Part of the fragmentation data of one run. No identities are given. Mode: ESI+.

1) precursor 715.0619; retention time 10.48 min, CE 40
strong (>30%): 179.0406 226.2027 287.0424 338.0499 340.0464 342.0443 393.0503 446.0540 448.0491 709.1302

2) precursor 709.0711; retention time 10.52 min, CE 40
strong (>30%): 177.0429 196.8880 221.9827 283.0496 336.0528 338.0492 353.4082 444.0564 499.2096 670.1637

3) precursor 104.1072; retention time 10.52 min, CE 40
strong (>30%): 60.0815 104.1073
medium (5-30%): 58.0659
weak (<5%): 65.9889

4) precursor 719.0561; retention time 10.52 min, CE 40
strong (>30%): 216.3730
medium (5-30%): 50.7268 53.8118 56.5480 62.6582 145.6444 237.4874 279.2538 461.6063 628.3413

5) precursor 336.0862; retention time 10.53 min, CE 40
strong (>30%): 104.1073 176.9609 202.9763 336.0871
medium (5-30%): 70.9403 86.0967 133.8501 149.9961 157.0815

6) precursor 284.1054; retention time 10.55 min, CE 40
strong (>30%): 284.1064
medium (5-30%): 86.0969 125.0000 184.0734 186.9447 235.1392 249.0990 266.0970 279.2552

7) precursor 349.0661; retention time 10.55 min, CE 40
strong (>30%): 137.0586 218.0875
medium (5-30%): 279.2566 349.0666

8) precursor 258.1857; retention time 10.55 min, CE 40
strong (>30%): 73.0937 96.0915 104.1068 122.1204 228.2869

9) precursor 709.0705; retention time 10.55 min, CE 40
strong (>30%): 177.0432 226.1984 279.2446 283.0511 336.0498 338.0490 416.6508 517.3065

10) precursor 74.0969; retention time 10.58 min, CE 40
strong (>30%): 74.0970
medium (5-30%): 56.0501 57.0342
weak (<5%): 51.9311 62.6568

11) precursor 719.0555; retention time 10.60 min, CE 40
strong (>30%): 63.9161 85.8856 91.8790 157.0798 287.0420 673.7740 709.1443

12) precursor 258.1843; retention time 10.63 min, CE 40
strong (>30%): 104.1072 217.9979 218.0234
medium (5-30%): 104.9096

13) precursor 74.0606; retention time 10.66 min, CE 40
strong (>30%): 56.0502 57.0342 74.0607
weak (<5%): 51.2912 56.5347 59.8109

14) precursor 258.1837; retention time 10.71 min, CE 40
strong (>30%): 104.1074 215.8570 218.0823 218.1081

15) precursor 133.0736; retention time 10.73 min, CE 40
strong (>30%): 90.0554 91.0525 91.0589
medium (5-30%): 63.9703 122.0827 133.0722

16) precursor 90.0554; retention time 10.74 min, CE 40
strong (>30%): 72.0814
medium (5-30%): 73.6481 78.1996 90.0558

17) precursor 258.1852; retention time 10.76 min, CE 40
strong (>30%): 56.5497 104.1074 220.1723
medium (5-30%): 120.5061 142.2051 154.4009

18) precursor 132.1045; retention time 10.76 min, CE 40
strong (>30%): 90.0555
medium (5-30%): 62.2787 65.2227 71.5239 80.2501 94.5398 100.5361 103.7155 114.0673

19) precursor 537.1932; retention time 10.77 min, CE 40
strong (>30%): 104.1074 214.9554 280.0923 537.1921
medium (5-30%): 165.0876 197.9487 221.0192 279.2492 410.7224 439.4862

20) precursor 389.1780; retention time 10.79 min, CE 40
strong (>30%): 104.1075 258.1100
medium (5-30%): 157.0853 185.0442

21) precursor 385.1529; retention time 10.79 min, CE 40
strong (>30%): 135.1220 171.9779 353.4246 385.1533

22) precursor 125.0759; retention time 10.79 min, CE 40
strong (>30%): 60.0572 78.0677
medium (5-30%): 107.0657
weak (<5%): 122.1171 125.0752

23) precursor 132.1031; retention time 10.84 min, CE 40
strong (>30%): 90.0555
weak (<5%): 62.6578 63.4011 65.8325 87.0558 93.2923

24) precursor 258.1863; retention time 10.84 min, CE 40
strong (>30%): 55.9236 104.1076 220.0612 251.7330
medium (5-30%): 117.0480

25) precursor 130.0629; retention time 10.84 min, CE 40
strong (>30%): 84.0579
medium (5-30%): 130.0629
weak (<5%): 56.0501 57.0473

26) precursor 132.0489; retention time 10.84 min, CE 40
strong (>30%): 90.0554
weak (<5%): 87.0558 114.0663

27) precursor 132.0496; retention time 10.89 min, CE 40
strong (>30%): 90.0554
weak (<5%): 87.0559 114.0667

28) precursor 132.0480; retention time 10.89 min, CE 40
strong (>30%): 90.0554
weak (<5%): 87.0558

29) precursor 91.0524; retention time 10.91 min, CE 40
strong (>30%): 91.0524
medium (5-30%): 68.9406 76.7522 83.6306

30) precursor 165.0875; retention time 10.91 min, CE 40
strong (>30%): 118.0793 165.0878
medium (5-30%): 88.0606 89.0684 100.0559 102.0716
weak (<5%): 60.0573 87.0526

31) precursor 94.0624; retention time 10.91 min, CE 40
strong (>30%): 62.6571 70.1642

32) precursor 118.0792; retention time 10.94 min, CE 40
strong (>30%): 89.0683 100.0560 118.0793
medium (5-30%): 60.0573 69.0821 72.0814 88.0606 100.0626

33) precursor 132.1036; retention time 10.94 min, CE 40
strong (>30%): 90.0555
medium (5-30%): 54.8976

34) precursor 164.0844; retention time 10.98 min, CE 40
strong (>30%): 117.0746 117.0828 164.0857
medium (5-30%): 107.9428 118.0789

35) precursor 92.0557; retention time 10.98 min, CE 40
strong (>30%): 54.6626 69.8125 88.3593

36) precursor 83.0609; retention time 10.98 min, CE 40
strong (>30%): 60.1369 64.4217 77.5234

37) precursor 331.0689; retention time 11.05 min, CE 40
strong (>30%): 216.7965 216.8235 331.0688
medium (5-30%): 71.9011

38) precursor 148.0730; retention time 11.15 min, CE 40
strong (>30%): 85.0420 131.0471
medium (5-30%): 52.8597 67.5007 69.6289 90.4982 103.5783 109.1352 131.8081

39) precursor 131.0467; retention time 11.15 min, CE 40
strong (>30%): 85.0420
medium (5-30%): 57.0472 131.0468

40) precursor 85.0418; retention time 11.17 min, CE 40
strong (>30%): 57.0472 85.0420
weak (<5%): 55.7044 73.4670 79.3183

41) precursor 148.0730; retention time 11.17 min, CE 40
strong (>30%): 85.0420 86.0453 132.0505
medium (5-30%): 64.0324 113.8585 131.0535

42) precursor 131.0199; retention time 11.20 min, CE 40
strong (>30%): 85.0420
medium (5-30%): 57.0472

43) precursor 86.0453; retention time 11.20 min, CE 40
strong (>30%): 58.0506 86.0453
medium (5-30%): 57.0472 72.6133 73.2552

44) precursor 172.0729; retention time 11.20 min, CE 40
strong (>30%): 85.0419 131.0469
medium (5-30%): 57.0473

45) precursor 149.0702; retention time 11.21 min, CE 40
strong (>30%): 85.0420 86.0452 132.0502
medium (5-30%): 58.0506 131.0533

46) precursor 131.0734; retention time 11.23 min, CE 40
strong (>30%): 85.0419
medium (5-30%): 57.0472

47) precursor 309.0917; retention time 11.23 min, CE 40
strong (>30%): 58.9957 76.0221 85.0420 162.0217 179.0483 234.0563 309.0882
medium (5-30%): 131.0468 180.0476 217.1154

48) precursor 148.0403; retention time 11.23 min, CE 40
strong (>30%): 85.0420 131.0470
medium (5-30%): 57.0472 102.0683 130.0499
weak (<5%): 103.0520

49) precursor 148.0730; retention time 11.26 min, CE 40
strong (>30%): 85.0420 86.0455 87.0459 133.0513
medium (5-30%): 57.0472 86.0514 102.0684 132.0539

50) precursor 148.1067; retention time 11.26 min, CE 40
strong (>30%): 85.0420 131.0475
medium (5-30%): 52.0021 130.0499 131.0566 133.8453

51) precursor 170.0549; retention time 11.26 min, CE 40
strong (>30%): 67.5406 88.3575 90.1829 95.3628 115.4100 126.8081 129.2761 157.0561

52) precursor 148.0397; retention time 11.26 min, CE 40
strong (>30%): 85.0419 131.0467
medium (5-30%): 57.0472 102.0682 130.0498
weak (<5%): 84.0450 103.0522

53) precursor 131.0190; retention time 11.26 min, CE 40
strong (>30%): 85.0420
medium (5-30%): 57.0472

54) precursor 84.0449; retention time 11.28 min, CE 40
strong (>30%): 56.0504 84.0451
medium (5-30%): 54.1137 62.6587

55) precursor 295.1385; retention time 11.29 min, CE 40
strong (>30%): 217.3685
medium (5-30%): 51.2918 52.6717 67.1804 71.9594 89.4227 114.7617 157.0751 217.3428 286.7333

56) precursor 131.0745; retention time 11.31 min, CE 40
strong (>30%): 85.0420
medium (5-30%): 57.0472

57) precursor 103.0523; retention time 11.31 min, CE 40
strong (>30%): 57.0473 85.0419
medium (5-30%): 86.0454

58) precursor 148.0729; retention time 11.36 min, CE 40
strong (>30%): 85.0421 86.0452
medium (5-30%): 57.0472 84.0449 104.0557 132.0512 133.0519 146.0890

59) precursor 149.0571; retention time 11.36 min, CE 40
strong (>30%): 85.0420 131.0468
medium (5-30%): 103.0521 133.8485

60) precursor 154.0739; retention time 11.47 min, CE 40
strong (>30%): 89.0554
medium (5-30%): 60.0574 107.0658 136.0635

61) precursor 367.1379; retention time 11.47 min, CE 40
strong (>30%): 216.3076
medium (5-30%): 88.3574 88.7099 100.5291 119.9899 159.2033 359.0730

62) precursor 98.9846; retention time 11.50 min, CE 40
strong (>30%): 70.0873 92.0597 98.9849

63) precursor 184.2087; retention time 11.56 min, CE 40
strong (>30%): 63.7152 64.1833 75.6665 79.3744 154.4277 160.7917

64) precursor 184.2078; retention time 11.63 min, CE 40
strong (>30%): 82.8875 90.3219 100.5350 115.4057 133.8457

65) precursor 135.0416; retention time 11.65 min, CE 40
strong (>30%): 75.0214 89.0370
medium (5-30%): 53.1989 58.7941 63.7912 74.9092 88.3542 90.3626

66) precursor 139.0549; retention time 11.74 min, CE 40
strong (>30%): 61.8905 77.0278 79.2347 80.2971 83.7387 88.6604 97.2129 118.3254

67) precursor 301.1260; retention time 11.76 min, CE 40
strong (>30%): 184.0729 217.2643
medium (5-30%): 175.9485 180.1105

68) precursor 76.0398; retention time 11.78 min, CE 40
strong (>30%): 76.0399
medium (5-30%): 53.2618 54.5244

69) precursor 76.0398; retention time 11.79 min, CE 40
strong (>30%): 51.2913 71.4968 72.2681

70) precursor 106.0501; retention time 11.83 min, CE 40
strong (>30%): 61.0421
medium (5-30%): 89.0368
weak (<5%): 60.0450 71.0266 89.0422

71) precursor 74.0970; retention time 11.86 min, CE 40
strong (>30%): 74.0970
weak (<5%): 56.4053

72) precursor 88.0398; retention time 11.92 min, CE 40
strong (>30%): 88.0398
medium (5-30%): 70.0292 75.1366

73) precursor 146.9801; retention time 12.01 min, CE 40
strong (>30%): 64.9281 123.9642
medium (5-30%): 56.5485 60.9619 94.4329 97.4610

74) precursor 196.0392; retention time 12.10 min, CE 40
strong (>30%): 150.0342
medium (5-30%): 119.1251 144.9262 156.9317

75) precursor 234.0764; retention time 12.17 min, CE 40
strong (>30%): 112.0730 121.9053 144.9931 226.2067 234.0762

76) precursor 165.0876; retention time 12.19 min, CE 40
strong (>30%): 118.0793 165.0880
medium (5-30%): 89.0682 100.0557 102.0714
weak (<5%): 60.0573 87.0523 87.9859 88.0605

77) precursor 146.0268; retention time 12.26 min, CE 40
strong (>30%): 51.6316 66.0804 72.0813

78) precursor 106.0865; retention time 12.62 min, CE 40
strong (>30%): 70.0658 83.2738 91.2729

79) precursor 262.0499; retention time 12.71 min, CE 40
strong (>30%): 202.9760 217.9944 218.0201 262.0510
medium (5-30%): 86.0969 209.7659 226.1988 250.1661

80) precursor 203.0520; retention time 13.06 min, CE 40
strong (>30%): 203.0522
medium (5-30%): 59.0115 77.0852 133.8407 186.9316

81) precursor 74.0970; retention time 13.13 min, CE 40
strong (>30%): 74.0970
weak (<5%): 72.3332

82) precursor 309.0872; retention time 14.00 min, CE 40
strong (>30%): 58.9957 76.0221 85.0422 162.0221 179.0483 309.0875
medium (5-30%): 133.8453 221.9860 234.0572 286.7011

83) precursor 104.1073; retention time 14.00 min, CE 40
strong (>30%): 60.0814 104.1073
weak (<5%): 58.0658 59.0737 83.9740

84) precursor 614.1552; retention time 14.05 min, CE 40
strong (>30%): 614.1564
medium (5-30%): 85.0403 177.0329 211.0199 231.0432 232.0417 279.2714 355.0733 484.1140 485.1137

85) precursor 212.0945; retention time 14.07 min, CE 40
strong (>30%): 61.0083 61.9895 68.2581 76.2143 103.7832 115.4072 199.4902

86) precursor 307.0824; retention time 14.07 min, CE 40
strong (>30%): 217.1604
medium (5-30%): 84.0451 130.0499 189.9603

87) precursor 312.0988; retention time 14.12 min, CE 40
strong (>30%): 88.0584 217.0880
medium (5-30%): 51.0720 135.0667 171.8954

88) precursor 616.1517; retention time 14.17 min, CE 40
strong (>30%): 616.1549
medium (5-30%): 76.0224 85.0405 177.0322 217.1736 217.1999 232.0413 356.0716 486.1143 487.1115

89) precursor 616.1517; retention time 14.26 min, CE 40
strong (>30%): 616.1553
medium (5-30%): 85.0412 131.0454 177.0331 232.0412 233.0433 236.0165 279.2575 486.1104 487.1104

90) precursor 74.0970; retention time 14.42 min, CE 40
strong (>30%): 74.0970
weak (<5%): 51.2743 61.2071 65.1300 70.5107

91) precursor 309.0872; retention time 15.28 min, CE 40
strong (>30%): 58.9958 76.0220 85.0422 162.0220 179.0483 217.1151 217.1415 309.0886
medium (5-30%): 226.1924 234.0570

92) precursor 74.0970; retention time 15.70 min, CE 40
strong (>30%): 74.0970
weak (<5%): 56.2710 56.5503 59.9177 61.9817

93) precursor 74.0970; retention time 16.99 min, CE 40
strong (>30%): 74.0970
weak (<5%): 54.5547 71.3146

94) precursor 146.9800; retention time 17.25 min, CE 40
strong (>30%): 64.9277 69.7873 111.0176 115.4036 123.9640
medium (5-30%): 62.6567 92.7980 115.8042

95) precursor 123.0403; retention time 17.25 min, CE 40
strong (>30%): 100.0247 118.0350
medium (5-30%): 109.0962

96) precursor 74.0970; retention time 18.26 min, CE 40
strong (>30%): 74.0970

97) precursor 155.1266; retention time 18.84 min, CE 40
strong (>30%): 90.0951 137.1031
medium (5-30%): 60.0571 70.6015 88.3546 100.3728

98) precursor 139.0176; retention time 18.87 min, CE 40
strong (>30%): 59.6740 103.7718 115.4046 121.0393

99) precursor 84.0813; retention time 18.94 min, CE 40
strong (>30%): 84.0813
medium (5-30%): 56.0501
weak (<5%): 53.2480

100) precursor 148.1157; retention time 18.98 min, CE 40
strong (>30%): 84.0814 85.0845 131.0896
medium (5-30%): 133.8424

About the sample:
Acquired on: Thermo Q Exactive Orbitrap
Study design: Cell culture medium (DMEM with 10% fetal bovine serum) was treated with or without hydrogen peroxide to find catabolic products of tryptophan. The metabolomes of treated and untreated medium were compared by untargeted LC-MS.
This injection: treatment: untreated; material: DMEM with 10% fetal bovine serum; run type: medium control; group: NT; chromatography: HILIC; SeQuant ZIC-pHILIC 5um polymer, 150x2.1mm
Study: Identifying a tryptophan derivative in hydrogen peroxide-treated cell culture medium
